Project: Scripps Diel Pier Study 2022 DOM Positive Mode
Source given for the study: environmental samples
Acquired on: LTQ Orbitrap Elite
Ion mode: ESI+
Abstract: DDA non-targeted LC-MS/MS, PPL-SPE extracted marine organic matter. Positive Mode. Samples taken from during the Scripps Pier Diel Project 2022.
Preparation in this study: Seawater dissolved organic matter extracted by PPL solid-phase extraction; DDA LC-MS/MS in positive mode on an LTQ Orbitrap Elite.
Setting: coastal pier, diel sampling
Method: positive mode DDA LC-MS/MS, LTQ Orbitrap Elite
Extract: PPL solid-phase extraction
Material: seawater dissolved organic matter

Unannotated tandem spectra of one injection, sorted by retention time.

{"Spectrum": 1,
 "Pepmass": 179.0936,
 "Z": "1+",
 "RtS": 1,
 "masses": [95.060, 137.081, 179.094],
 "heights": [43, 999, 375]}

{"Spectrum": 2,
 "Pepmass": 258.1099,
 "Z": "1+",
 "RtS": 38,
 "masses": [238.041, 258.109],
 "heights": [27, 999]}

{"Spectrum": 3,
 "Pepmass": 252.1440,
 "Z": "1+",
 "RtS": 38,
 "masses": [104.107, 178.085, 192.101, 220.096, 224.115, 234.112, 234.130, 234.149],
 "heights": [209, 270, 764, 259, 394, 999, 134, 196]}

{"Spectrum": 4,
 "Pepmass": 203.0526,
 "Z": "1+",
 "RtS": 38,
 "masses": [161.070, 175.085, 178.064, 191.073],
 "heights": [899, 999, 975, 953]}

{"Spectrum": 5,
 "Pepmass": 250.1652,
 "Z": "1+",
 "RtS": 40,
 "masses": [173.028, 190.131],
 "heights": [986, 999]}

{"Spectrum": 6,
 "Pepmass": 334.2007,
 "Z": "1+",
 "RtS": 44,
 "masses": [316.118, 316.156, 316.192, 317.137, 334.203],
 "heights": [7, 14, 6, 5, 999]}

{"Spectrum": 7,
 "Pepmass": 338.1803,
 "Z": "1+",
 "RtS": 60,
 "masses": [118.086, 130.086, 144.101, 160.096, 174.112, 204.123, 288.143, 306.154, 320.116, 320.173],
 "heights": [146, 105, 60, 561, 202, 98, 193, 999, 71, 62]}

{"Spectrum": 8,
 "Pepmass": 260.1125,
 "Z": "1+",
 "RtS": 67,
 "masses": [152.070, 154.085, 160.096, 182.081, 186.075, 200.091, 214.106, 224.091, 242.100, 260.110],
 "heights": [70, 37, 57, 62, 39, 52, 242, 63, 48, 999]}

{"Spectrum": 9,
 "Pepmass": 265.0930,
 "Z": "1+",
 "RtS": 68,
 "masses": [219.114, 221.093, 221.128, 237.089, 237.123, 247.071, 247.108, 247.144, 248.091, 249.929],
 "heights": [199, 176, 208, 175, 226, 189, 999, 491, 158, 148]}

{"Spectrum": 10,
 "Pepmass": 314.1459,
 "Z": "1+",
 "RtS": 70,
 "masses": [126.054, 130.050, 228.068, 240.159, 250.107, 268.079, 286.110, 296.073, 296.114, 296.152],
 "heights": [850, 496, 776, 749, 809, 547, 628, 942, 955, 999]}

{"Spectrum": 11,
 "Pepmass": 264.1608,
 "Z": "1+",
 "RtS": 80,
 "masses": [144.065, 190.071, 196.096, 232.117, 246.074, 246.111, 264.159],
 "heights": [265, 54, 11, 42, 12, 30, 999]}

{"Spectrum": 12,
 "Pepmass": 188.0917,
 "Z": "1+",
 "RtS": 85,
 "masses": [84.044, 111.044, 126.054, 128.070, 129.054, 146.081, 156.065, 168.057, 170.081, 188.093],
 "heights": [108, 115, 40, 265, 79, 190, 71, 78, 162, 999]}

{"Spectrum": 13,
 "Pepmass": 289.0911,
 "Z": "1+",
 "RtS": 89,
 "masses": [186.021, 214.017, 229.123, 243.044, 245.130, 257.134, 271.073, 271.109, 271.133, 289.090],
 "heights": [24, 8, 7, 25, 7, 11, 17, 23, 8, 999]}

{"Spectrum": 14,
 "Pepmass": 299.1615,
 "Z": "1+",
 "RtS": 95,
 "masses": [225.123, 239.105, 239.138, 252.110, 253.118, 281.116, 281.147, 282.099, 284.136, 299.160],
 "heights": [31, 10, 40, 72, 43, 35, 19, 11, 112, 999]}

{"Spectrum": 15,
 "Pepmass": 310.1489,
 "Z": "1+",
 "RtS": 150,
 "masses": [246.111, 250.143, 252.123, 264.120, 274.104, 278.098, 292.082, 292.119, 292.157, 293.150],
 "heights": [263, 167, 145, 343, 223, 270, 347, 999, 178, 157]}

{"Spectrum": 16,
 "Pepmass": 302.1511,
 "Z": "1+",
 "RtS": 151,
 "masses": [228.122, 240.112, 274.112, 302.152],
 "heights": [7, 7, 5, 999]}

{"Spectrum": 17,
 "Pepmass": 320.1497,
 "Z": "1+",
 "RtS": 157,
 "masses": [150.810, 230.152, 258.148, 276.157, 302.143, 320.151],
 "heights": [10, 51, 45, 29, 11, 999]}

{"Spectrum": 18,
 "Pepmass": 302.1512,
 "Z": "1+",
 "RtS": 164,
 "masses": [228.122, 239.091, 242.081, 256.094, 274.105, 284.055, 284.094, 284.187, 285.088, 302.149],
 "heights": [13, 8, 8, 13, 13, 10, 9, 14, 10, 999]}

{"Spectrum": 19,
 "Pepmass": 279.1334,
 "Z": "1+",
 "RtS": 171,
 "masses": [147.091, 219.063, 233.129, 247.107, 247.143, 251.139, 261.086, 261.123, 262.107, 279.135],
 "heights": [37, 23, 25, 94, 34, 24, 16, 118, 20, 999]}

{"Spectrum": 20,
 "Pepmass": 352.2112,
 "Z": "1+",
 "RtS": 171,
 "masses": [306.139, 307.121, 324.149, 334.131, 334.173, 335.162, 352.213],
 "heights": [6, 12, 5, 10, 17, 7, 999]}

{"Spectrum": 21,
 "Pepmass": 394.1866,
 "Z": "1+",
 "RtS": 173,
 "masses": [114.101, 145.970, 148.184, 236.069, 244.212, 263.158, 283.000, 376.143, 376.184, 394.182],
 "heights": [83, 19, 20, 43, 343, 19, 19, 37, 22, 999]}

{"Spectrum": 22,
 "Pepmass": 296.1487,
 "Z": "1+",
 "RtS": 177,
 "masses": [149.096, 165.091, 191.106, 208.133, 223.132, 238.107, 250.108, 250.143, 278.101, 278.137],
 "heights": [236, 433, 284, 172, 181, 395, 189, 999, 303, 184]}

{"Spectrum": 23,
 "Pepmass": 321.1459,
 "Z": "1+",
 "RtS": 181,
 "masses": [157.062, 178.110, 245.128, 271.107, 275.137, 277.153, 289.117, 303.101, 303.132, 321.147],
 "heights": [8, 14, 8, 86, 14, 56, 43, 17, 168, 999]}

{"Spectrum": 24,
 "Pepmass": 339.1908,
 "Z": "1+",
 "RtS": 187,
 "masses": [60.067, 89.977, 105.946, 204.139, 250.051, 263.920, 307.127, 321.148, 322.141],
 "heights": [138, 186, 160, 348, 171, 151, 999, 404, 605]}

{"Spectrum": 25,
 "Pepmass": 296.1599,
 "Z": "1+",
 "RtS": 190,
 "masses": [162.102, 264.122, 278.101, 278.136, 279.136, 296.161],
 "heights": [12, 16, 7, 8, 10, 999]}

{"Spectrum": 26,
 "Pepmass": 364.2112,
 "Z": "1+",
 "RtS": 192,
 "masses": [195.076, 275.051, 304.124, 318.133, 332.120, 332.153, 332.185, 346.130, 346.172, 364.214],
 "heights": [40, 33, 9, 13, 10, 7, 30, 22, 13, 999]}

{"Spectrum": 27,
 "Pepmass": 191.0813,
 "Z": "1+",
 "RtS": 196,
 "masses": [131.085, 145.064, 145.100, 147.055, 163.075, 163.111, 173.070, 173.095, 173.107, 191.084],
 "heights": [9, 8, 12, 90, 18, 10, 51, 8, 14, 999]}

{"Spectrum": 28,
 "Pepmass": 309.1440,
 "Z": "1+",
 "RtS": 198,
 "masses": [90.891, 112.965, 145.816, 191.077, 237.086, 277.120, 277.155, 291.138, 291.172, 309.147],
 "heights": [15, 17, 15, 16, 14, 40, 18, 33, 45, 999]}

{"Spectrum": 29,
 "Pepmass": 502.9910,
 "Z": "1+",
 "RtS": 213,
 "masses": [73.007, 94.934, 95.971, 345.131, 346.133, 381.015, 384.431, 392.180, 471.180, 484.206],
 "heights": [252, 267, 280, 999, 473, 275, 299, 272, 498, 607]}

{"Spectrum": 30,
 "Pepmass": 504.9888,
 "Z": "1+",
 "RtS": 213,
 "masses": [56.024, 92.005, 92.914, 171.990, 240.199, 256.924, 338.160, 414.857, 486.194, 487.178],
 "heights": [250, 256, 250, 277, 270, 281, 999, 267, 484, 634]}

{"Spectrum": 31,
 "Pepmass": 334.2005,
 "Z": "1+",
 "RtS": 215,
 "masses": [316.190, 334.200],
 "heights": [16, 999]}

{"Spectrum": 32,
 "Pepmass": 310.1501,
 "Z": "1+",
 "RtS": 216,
 "masses": [264.121, 278.102, 278.175, 292.116, 310.150],
 "heights": [6, 6, 7, 10, 999]}

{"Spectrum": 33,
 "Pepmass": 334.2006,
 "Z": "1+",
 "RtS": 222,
 "masses": [302.106, 316.122, 316.157, 316.189, 334.202],
 "heights": [5, 8, 6, 18, 999]}

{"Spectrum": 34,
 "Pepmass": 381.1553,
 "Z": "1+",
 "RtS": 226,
 "masses": [289.119, 307.130, 317.112, 321.144, 335.122, 335.159, 349.103, 349.140, 363.156, 363.193],
 "heights": [232, 288, 202, 455, 212, 205, 301, 874, 999, 259]}

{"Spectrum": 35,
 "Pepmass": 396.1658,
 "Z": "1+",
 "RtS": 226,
 "masses": [291.099, 319.127, 323.127, 337.143, 347.123, 351.154, 365.135, 365.171, 379.154, 379.185],
 "heights": [172, 174, 213, 364, 337, 204, 999, 303, 629, 418]}

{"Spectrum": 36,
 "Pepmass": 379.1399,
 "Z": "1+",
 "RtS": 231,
 "masses": [121.922, 175.022, 249.119, 319.127, 333.107, 341.223, 347.122, 347.159, 361.138, 361.176],
 "heights": [54, 69, 55, 136, 70, 54, 387, 999, 180, 296]}

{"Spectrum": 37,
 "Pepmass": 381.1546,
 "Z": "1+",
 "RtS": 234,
 "masses": [307.131, 321.145, 331.129, 335.160, 349.103, 349.141, 349.177, 363.117, 363.156, 363.193],
 "heights": [222, 317, 220, 277, 251, 999, 264, 210, 828, 254]}

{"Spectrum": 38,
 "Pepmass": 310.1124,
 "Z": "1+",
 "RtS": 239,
 "masses": [58.912, 151.038, 236.165, 248.129, 250.108, 250.129, 278.102, 278.138, 292.117, 292.193],
 "heights": [215, 200, 382, 225, 481, 327, 366, 839, 999, 216]}

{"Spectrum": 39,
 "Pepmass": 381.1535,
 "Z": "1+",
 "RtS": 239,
 "masses": [164.070, 307.130, 316.117, 317.117, 321.145, 335.161, 349.102, 349.141, 363.156, 363.192],
 "heights": [274, 229, 352, 317, 337, 260, 253, 999, 706, 289]}

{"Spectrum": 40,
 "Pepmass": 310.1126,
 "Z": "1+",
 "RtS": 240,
 "masses": [236.128, 236.163, 246.112, 250.107, 264.123, 278.100, 278.138, 292.117, 292.155, 292.190],
 "heights": [174, 252, 255, 433, 338, 512, 999, 861, 457, 221]}

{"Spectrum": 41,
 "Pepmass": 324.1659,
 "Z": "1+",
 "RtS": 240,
 "masses": [81.040, 324.165],
 "heights": [6, 999]}

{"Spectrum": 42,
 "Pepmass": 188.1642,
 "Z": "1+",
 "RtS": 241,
 "masses": [139.054, 140.061, 163.054, 164.061, 166.041, 168.056, 184.052],
 "heights": [51, 333, 94, 41, 51, 999, 48]}

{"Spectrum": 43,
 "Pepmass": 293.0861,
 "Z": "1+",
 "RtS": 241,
 "masses": [233.096, 248.129, 261.088, 261.123, 261.157, 265.120, 275.106, 275.140, 276.122, 293.089],
 "heights": [149, 118, 126, 393, 136, 130, 144, 242, 234, 999]}

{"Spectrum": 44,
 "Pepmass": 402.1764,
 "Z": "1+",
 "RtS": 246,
 "masses": [140.071, 140.139, 165.074, 236.149, 272.716, 328.131, 342.145, 370.136, 384.152, 384.192],
 "heights": [358, 361, 474, 999, 335, 521, 415, 696, 586, 357]}

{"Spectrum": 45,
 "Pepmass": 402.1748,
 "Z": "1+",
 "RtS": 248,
 "masses": [152.859, 184.057, 192.213, 236.149, 305.165, 369.182, 370.137, 370.172, 384.154, 395.365],
 "heights": [263, 240, 276, 999, 229, 234, 612, 427, 433, 244]}

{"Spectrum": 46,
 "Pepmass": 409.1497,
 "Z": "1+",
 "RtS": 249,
 "masses": [321.086, 335.162, 349.141, 359.125, 365.074, 377.135, 377.167, 391.147, 391.188, 409.154],
 "heights": [91, 91, 110, 62, 83, 236, 267, 85, 230, 999]}

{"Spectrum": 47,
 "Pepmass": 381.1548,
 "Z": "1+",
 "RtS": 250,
 "masses": [316.117, 317.118, 321.143, 335.159, 348.143, 349.101, 349.140, 349.176, 363.156, 363.196],
 "heights": [999, 588, 236, 117, 330, 226, 632, 248, 369, 147]}

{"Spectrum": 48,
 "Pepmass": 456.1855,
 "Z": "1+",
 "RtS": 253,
 "masses": [261.122, 269.919, 319.126, 323.134, 396.175, 410.214, 424.148, 424.188, 438.198, 443.668],
 "heights": [479, 242, 999, 256, 495, 269, 543, 542, 821, 280]}

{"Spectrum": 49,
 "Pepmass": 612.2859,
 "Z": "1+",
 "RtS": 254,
 "masses": [84.006, 241.068, 321.941, 368.235, 376.782, 450.803, 500.251, 566.237, 580.198, 594.234],
 "heights": [397, 471, 431, 434, 402, 431, 488, 406, 966, 999]}

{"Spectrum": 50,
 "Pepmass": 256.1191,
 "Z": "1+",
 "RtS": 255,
 "masses": [182.080, 192.065, 196.097, 208.030, 212.024, 224.091, 226.041, 236.025, 238.142, 240.021],
 "heights": [204, 135, 149, 160, 127, 999, 107, 195, 111, 113]}

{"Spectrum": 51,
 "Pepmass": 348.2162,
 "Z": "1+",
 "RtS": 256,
 "masses": [316.190, 348.218],
 "heights": [40, 999]}

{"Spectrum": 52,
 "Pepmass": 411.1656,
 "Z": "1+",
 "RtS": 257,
 "masses": [319.129, 333.144, 337.138, 347.121, 351.154, 361.137, 365.171, 379.149, 393.160, 411.168],
 "heights": [114, 147, 156, 96, 164, 121, 91, 299, 151, 999]}

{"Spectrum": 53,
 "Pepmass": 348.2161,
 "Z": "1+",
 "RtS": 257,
 "masses": [316.189, 348.217],
 "heights": [28, 999]}

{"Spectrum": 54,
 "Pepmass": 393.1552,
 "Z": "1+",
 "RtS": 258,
 "masses": [152.088, 258.875, 319.130, 333.146, 343.128, 361.137, 361.171, 375.153, 375.191, 384.002],
 "heights": [221, 242, 378, 793, 238, 999, 780, 474, 859, 356]}

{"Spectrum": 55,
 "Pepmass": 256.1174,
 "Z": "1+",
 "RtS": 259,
 "masses": [160.030, 184.030, 192.065, 208.030, 212.025, 220.030, 224.091, 226.041, 236.025, 240.020],
 "heights": [117, 108, 176, 134, 161, 79, 999, 152, 197, 122]}

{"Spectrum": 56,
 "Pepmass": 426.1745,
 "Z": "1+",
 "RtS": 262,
 "masses": [348.145, 352.141, 352.211, 362.159, 366.151, 366.192, 390.153, 394.147, 394.185, 408.165],
 "heights": [726, 689, 999, 895, 752, 690, 675, 791, 761, 727]}

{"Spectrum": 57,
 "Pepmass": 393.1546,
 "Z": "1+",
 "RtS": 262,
 "masses": [181.780, 233.126, 319.132, 333.146, 333.182, 361.145, 361.171, 375.154, 375.191, 375.234],
 "heights": [221, 205, 323, 616, 211, 999, 961, 311, 627, 244]}

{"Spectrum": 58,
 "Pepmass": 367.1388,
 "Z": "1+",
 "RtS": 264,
 "masses": [281.202, 293.150, 303.135, 307.133, 307.167, 321.149, 335.125, 335.161, 349.141, 349.180],
 "heights": [247, 290, 263, 305, 318, 271, 999, 869, 423, 287]}

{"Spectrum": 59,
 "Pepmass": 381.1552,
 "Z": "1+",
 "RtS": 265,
 "masses": [283.168, 289.118, 307.130, 321.147, 331.126, 336.143, 349.140, 349.177, 363.154, 363.193],
 "heights": [180, 194, 249, 429, 238, 212, 999, 234, 556, 290]}

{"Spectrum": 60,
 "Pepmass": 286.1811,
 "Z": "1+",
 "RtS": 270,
 "masses": [258.051, 259.055, 286.179],
 "heights": [99, 23, 999]}

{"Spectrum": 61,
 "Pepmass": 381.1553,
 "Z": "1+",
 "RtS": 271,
 "masses": [64.036, 113.985, 317.114, 321.145, 321.181, 331.126, 349.098, 349.139, 349.177, 363.154],
 "heights": [328, 264, 264, 495, 270, 405, 763, 999, 879, 430]}

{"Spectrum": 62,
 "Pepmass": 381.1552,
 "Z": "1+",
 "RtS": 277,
 "masses": [81.952, 126.946, 168.048, 254.934, 336.127, 349.095, 349.147, 349.177, 363.156, 363.195],
 "heights": [213, 208, 222, 220, 409, 999, 706, 621, 373, 246]}

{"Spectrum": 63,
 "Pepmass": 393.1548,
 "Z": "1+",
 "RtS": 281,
 "masses": [152.014, 152.059, 273.254, 316.858, 333.144, 361.138, 361.177, 375.151, 375.191, 383.999],
 "heights": [189, 197, 280, 195, 711, 999, 904, 564, 410, 452]}

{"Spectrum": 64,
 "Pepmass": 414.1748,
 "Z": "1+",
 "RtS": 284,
 "masses": [104.106, 192.137, 229.098, 304.115, 340.176, 351.142, 354.146, 378.190, 382.139, 396.157],
 "heights": [525, 655, 383, 401, 654, 703, 999, 612, 754, 847]}

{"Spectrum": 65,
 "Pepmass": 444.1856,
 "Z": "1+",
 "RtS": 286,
 "masses": [94.093, 121.027, 167.874, 182.854, 266.077, 338.210, 338.921, 383.159, 384.152, 426.194],
 "heights": [393, 403, 432, 556, 402, 816, 390, 536, 653, 999]}

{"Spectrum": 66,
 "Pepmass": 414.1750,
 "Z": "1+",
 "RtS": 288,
 "masses": [304.114, 322.126, 351.143, 354.150, 364.175, 365.125, 368.112, 368.154, 378.188, 382.145],
 "heights": [449, 576, 545, 343, 442, 423, 327, 613, 551, 999]}

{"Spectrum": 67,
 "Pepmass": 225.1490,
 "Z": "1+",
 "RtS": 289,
 "masses": [177.069, 197.095, 200.062, 201.069, 205.064, 213.070, 219.080, 222.046],
 "heights": [161, 107, 74, 125, 638, 122, 999, 107]}

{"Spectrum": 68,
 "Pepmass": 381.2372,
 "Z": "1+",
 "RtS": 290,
 "masses": [64.092, 102.896, 106.033, 110.071, 136.017, 165.958, 168.022, 246.184, 272.697, 381.239],
 "heights": [39, 38, 40, 40, 39, 40, 40, 104, 40, 999]}

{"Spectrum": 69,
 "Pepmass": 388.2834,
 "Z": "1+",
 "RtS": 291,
 "masses": [387.190, 387.234, 387.271, 388.030, 388.095, 388.147, 388.176, 388.209, 388.249, 388.286],
 "heights": [5, 22, 7, 10, 5, 39, 26, 185, 999, 352]}

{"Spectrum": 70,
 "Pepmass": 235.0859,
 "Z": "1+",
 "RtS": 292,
 "masses": [192.056, 224.061, 235.088],
 "heights": [5, 6, 999]}

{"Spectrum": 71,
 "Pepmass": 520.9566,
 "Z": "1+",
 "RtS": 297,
 "masses": [168.138, 205.095, 292.777, 357.752, 371.081, 392.976, 478.414, 488.207, 489.181, 502.322],
 "heights": [999, 286, 163, 169, 187, 181, 186, 205, 368, 717]}

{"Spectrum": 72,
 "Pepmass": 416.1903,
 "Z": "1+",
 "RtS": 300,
 "masses": [172.937, 177.922, 192.138, 193.122, 201.009, 291.195, 299.073, 336.145, 370.130, 384.154],
 "heights": [492, 588, 681, 544, 522, 999, 528, 507, 589, 925]}

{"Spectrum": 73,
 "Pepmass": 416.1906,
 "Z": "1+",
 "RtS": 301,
 "masses": [64.077, 137.029, 243.284, 261.809, 291.194, 356.119, 384.152, 384.214, 398.164, 400.767],
 "heights": [293, 297, 297, 315, 319, 506, 999, 460, 429, 327]}

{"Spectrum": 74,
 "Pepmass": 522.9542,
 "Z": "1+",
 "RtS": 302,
 "masses": [58.033, 110.096, 131.085, 145.921, 177.795, 240.135, 388.715, 436.212, 465.154, 505.225],
 "heights": [655, 999, 707, 446, 419, 416, 597, 456, 447, 720]}

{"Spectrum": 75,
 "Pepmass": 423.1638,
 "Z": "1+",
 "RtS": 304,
 "masses": [116.030, 231.918, 264.079, 285.767, 334.301, 363.155, 379.135, 379.174, 391.188, 405.163],
 "heights": [437, 399, 391, 405, 401, 999, 448, 569, 760, 445]}

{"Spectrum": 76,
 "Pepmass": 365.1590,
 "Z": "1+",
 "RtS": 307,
 "masses": [291.135, 305.116, 305.151, 329.260, 333.109, 333.144, 333.183, 337.112, 337.148, 347.160],
 "heights": [388, 409, 760, 407, 351, 999, 245, 308, 312, 372]}

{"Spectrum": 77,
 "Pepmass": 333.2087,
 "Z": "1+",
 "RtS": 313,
 "masses": [81.069, 95.085, 97.100, 109.101, 119.015, 119.085, 165.091, 189.163, 249.183, 333.212],
 "heights": [18, 28, 31, 22, 21, 24, 29, 48, 27, 999]}

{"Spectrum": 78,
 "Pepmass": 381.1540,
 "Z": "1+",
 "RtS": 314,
 "masses": [125.886, 281.200, 307.182, 321.151, 349.141, 350.175, 353.148, 365.954, 370.885, 381.152],
 "heights": [49, 208, 41, 80, 120, 84, 55, 148, 41, 999]}

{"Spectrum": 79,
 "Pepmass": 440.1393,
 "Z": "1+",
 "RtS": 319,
 "masses": [126.147, 153.990, 234.146, 236.149, 237.855, 342.220, 350.086, 408.159, 411.461, 422.220],
 "heights": [530, 501, 933, 999, 615, 858, 512, 881, 519, 825]}

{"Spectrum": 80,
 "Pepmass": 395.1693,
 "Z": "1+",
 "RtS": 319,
 "masses": [281.152, 307.130, 307.289, 335.162, 363.156, 367.162, 377.246, 383.999, 385.004, 395.170],
 "heights": [39, 28, 28, 74, 191, 63, 45, 128, 30, 999]}

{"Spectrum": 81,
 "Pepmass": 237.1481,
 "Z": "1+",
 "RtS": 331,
 "masses": [236.057, 237.013, 237.026, 237.036, 237.070, 237.090, 237.127, 237.165],
 "heights": [40, 6, 11, 14, 999, 127, 114, 19]}

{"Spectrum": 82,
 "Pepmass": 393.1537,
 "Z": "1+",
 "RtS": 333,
 "masses": [162.038, 255.102, 319.125, 333.145, 347.163, 361.141, 361.179, 375.159, 383.998, 393.148],
 "heights": [19, 18, 19, 41, 23, 65, 25, 30, 71, 999]}

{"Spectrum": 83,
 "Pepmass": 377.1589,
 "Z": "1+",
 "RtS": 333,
 "masses": [229.084, 285.112, 317.112, 317.147, 327.206, 345.142, 345.216, 359.156, 359.232, 377.163],
 "heights": [30, 36, 37, 38, 110, 118, 58, 31, 567, 999]}

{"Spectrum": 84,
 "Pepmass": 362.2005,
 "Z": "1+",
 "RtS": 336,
 "masses": [298.200, 319.935],
 "heights": [999, 307]}

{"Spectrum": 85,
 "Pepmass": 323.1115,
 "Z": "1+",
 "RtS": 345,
 "masses": [259.108, 262.108, 263.110, 263.142, 288.000, 291.099, 291.135, 295.091, 295.134, 305.145],
 "heights": [240, 242, 529, 264, 308, 239, 999, 319, 397, 243]}

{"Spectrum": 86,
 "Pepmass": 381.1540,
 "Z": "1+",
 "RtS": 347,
 "masses": [105.069, 229.159, 246.183, 307.132, 321.147, 345.226, 349.136, 349.256, 353.141, 363.158],
 "heights": [348, 529, 999, 436, 592, 402, 725, 591, 641, 480]}

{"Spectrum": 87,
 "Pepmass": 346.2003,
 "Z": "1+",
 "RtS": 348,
 "masses": [95.085, 118.050, 169.101, 211.148, 229.158, 328.188, 346.202],
 "heights": [11, 19, 12, 15, 213, 15, 999]}

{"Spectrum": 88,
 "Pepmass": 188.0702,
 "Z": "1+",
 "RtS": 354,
 "masses": [139.054, 140.061, 163.054, 168.056, 184.051],
 "heights": [41, 332, 83, 999, 40]}

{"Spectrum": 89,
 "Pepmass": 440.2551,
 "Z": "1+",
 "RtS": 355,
 "masses": [408.228],
 "heights": [999]}

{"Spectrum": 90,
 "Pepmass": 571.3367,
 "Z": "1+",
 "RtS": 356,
 "masses": [196.132, 197.136, 236.148, 318.242, 450.299, 468.312, 509.336, 527.346, 535.230, 553.241],
 "heights": [220, 106, 98, 85, 90, 77, 185, 999, 123, 385]}

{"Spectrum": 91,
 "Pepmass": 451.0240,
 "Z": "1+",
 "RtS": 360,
 "masses": [50.024, 185.007, 271.167, 299.165, 306.109, 323.112, 386.787, 405.076, 412.171, 418.190],
 "heights": [348, 278, 274, 319, 999, 479, 188, 264, 363, 336]}

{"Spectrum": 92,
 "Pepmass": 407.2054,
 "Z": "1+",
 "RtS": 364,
 "masses": [97.006, 171.792, 205.122, 267.029, 375.156, 389.107, 389.162],
 "heights": [308, 307, 349, 334, 999, 729, 486]}

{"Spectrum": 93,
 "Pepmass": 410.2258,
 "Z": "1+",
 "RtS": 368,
 "masses": [154.086, 164.106, 208.133, 236.164, 310.173, 372.252, 373.254, 410.226],
 "heights": [14, 10, 6, 7, 6, 9, 6, 999]}

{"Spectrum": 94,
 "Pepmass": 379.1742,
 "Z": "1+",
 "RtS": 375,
 "masses": [69.069, 111.116, 175.107, 203.106, 301.142, 319.154, 347.157, 361.164, 362.143, 379.173],
 "heights": [148, 168, 168, 122, 115, 114, 145, 115, 165, 999]}

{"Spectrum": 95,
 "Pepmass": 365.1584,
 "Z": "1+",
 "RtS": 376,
 "masses": [217.123, 231.102, 245.114, 255.103, 273.109, 287.130, 305.139, 333.144, 347.148, 365.155],
 "heights": [77, 83, 85, 68, 96, 84, 135, 126, 100, 999]}

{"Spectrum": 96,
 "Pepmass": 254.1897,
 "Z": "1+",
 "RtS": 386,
 "masses": [252.174, 254.190],
 "heights": [8, 999]}

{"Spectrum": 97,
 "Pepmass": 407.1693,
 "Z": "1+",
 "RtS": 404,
 "masses": [180.175, 272.302, 287.129, 315.125, 329.140, 347.164, 363.181, 365.176, 375.148, 407.167],
 "heights": [16, 17, 27, 35, 16, 22, 28, 23, 49, 999]}

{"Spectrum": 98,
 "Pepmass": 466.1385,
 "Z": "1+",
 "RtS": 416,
 "masses": [121.063, 138.090, 170.965, 335.252, 405.150, 421.185, 429.187, 448.076, 455.998, 459.090],
 "heights": [506, 534, 517, 590, 589, 999, 686, 604, 602, 529]}

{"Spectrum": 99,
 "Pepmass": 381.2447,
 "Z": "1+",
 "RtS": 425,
 "masses": [121.101, 129.069, 139.112, 177.127, 205.156, 211.205, 217.908, 245.812, 358.356, 381.243],
 "heights": [44, 47, 72, 127, 43, 72, 44, 47, 44, 999]}

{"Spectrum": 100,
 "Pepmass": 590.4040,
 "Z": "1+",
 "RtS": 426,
 "masses": [114.055, 166.122, 490.315, 540.368, 558.377, 572.391, 590.407],
 "heights": [61, 999, 62, 67, 703, 73, 862]}

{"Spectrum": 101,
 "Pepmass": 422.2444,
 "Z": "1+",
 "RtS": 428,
 "masses": [81.025, 138.153, 139.860, 200.167, 205.125, 211.070, 213.088, 298.097, 390.217, 422.244],
 "heights": [107, 95, 90, 92, 96, 105, 95, 99, 999, 768]}

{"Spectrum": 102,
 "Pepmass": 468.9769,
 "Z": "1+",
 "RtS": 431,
 "masses": [169.013, 174.067, 175.074, 176.078, 186.015, 300.971, 324.062, 326.950, 342.072, 468.976],
 "heights": [62, 122, 54, 5, 18, 11, 6, 11, 12, 999]}

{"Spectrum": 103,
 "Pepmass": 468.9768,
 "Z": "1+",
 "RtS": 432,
 "masses": [169.013, 174.067, 175.074, 176.078, 186.015, 300.971, 326.950, 342.072, 468.976],
 "heights": [55, 114, 46, 5, 16, 9, 11, 10, 999]}

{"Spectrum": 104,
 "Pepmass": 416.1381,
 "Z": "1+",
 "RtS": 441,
 "masses": [211.111, 259.124, 268.168, 276.150, 304.145, 322.155, 323.095, 358.131, 380.160, 416.135],
 "heights": [165, 65, 76, 88, 316, 230, 71, 115, 918, 999]}

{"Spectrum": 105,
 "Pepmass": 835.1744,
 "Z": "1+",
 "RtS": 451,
 "masses": [283.041, 297.057, 301.051, 413.067, 427.083, 431.078, 557.109, 561.104, 687.136, 835.169],
 "heights": [172, 194, 271, 235, 618, 677, 999, 667, 321, 518]}

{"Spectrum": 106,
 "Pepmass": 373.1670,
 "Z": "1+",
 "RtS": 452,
 "masses": [163.075, 173.132, 201.127, 237.147, 295.134, 313.145, 341.139, 355.155, 355.191, 373.163],
 "heights": [119, 129, 148, 170, 132, 171, 135, 129, 179, 999]}

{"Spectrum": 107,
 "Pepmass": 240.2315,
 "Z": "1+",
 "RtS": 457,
 "masses": [183.174, 240.231],
 "heights": [11, 999]}

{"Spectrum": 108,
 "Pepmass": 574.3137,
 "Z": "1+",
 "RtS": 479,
 "masses": [184.073, 230.138, 260.148, 268.191, 298.199, 384.043, 435.195, 520.329, 538.337, 556.157],
 "heights": [74, 60, 101, 48, 194, 62, 70, 84, 999, 91]}

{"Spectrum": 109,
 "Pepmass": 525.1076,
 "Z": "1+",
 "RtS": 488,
 "masses": [89.042, 102.000, 105.070, 131.085, 135.080, 145.100, 157.101, 159.116, 161.096, 173.097],
 "heights": [849, 648, 745, 999, 884, 890, 619, 864, 806, 817]}

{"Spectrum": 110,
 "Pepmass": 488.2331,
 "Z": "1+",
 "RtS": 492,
 "masses": [130.122, 156.101, 366.218, 384.228, 396.187, 432.316, 470.219, 479.999, 488.231],
 "heights": [20, 46, 113, 319, 15, 18, 115, 22, 999]}

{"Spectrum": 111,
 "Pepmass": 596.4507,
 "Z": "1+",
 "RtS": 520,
 "masses": [156.102, 284.221, 294.206, 295.226, 312.216, 500.412, 542.419, 560.430, 578.439, 596.454],
 "heights": [191, 84, 76, 59, 260, 60, 188, 529, 794, 999]}

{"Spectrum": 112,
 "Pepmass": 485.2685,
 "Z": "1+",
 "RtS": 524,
 "masses": [53.917, 139.015, 213.051, 285.241, 405.238, 449.308],
 "heights": [91, 196, 76, 999, 51, 148]}

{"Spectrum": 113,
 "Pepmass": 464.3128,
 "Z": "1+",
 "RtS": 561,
 "masses": [325.273, 428.335, 464.312],
 "heights": [156, 960, 999]}

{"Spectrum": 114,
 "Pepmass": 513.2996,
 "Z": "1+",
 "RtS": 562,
 "masses": [139.015, 213.051, 313.272, 314.276, 433.270, 513.303],
 "heights": [242, 88, 999, 103, 46, 504]}

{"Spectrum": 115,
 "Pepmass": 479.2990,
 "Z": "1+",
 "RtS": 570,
 "masses": [109.101, 121.101, 135.080, 145.101, 151.111, 159.116, 187.111, 193.158, 205.121, 443.242],
 "heights": [999, 528, 562, 737, 698, 608, 607, 628, 641, 616]}

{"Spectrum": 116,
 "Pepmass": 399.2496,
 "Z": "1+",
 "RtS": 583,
 "masses": [159.117, 199.072, 215.142, 271.169, 321.222, 339.196, 367.191, 367.228, 381.243, 399.255],
 "heights": [157, 276, 158, 168, 275, 211, 232, 162, 213, 999]}

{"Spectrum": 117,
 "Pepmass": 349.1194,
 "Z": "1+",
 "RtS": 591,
 "masses": [245.080, 259.096, 274.119, 275.123, 349.119],
 "heights": [46, 66, 976, 98, 999]}

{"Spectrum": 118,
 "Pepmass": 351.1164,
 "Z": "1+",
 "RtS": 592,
 "masses": [259.094, 267.173, 274.119, 275.122, 276.123, 277.157, 291.173, 295.170, 313.178, 351.114],
 "heights": [43, 55, 549, 38, 30, 33, 49, 46, 39, 999]}
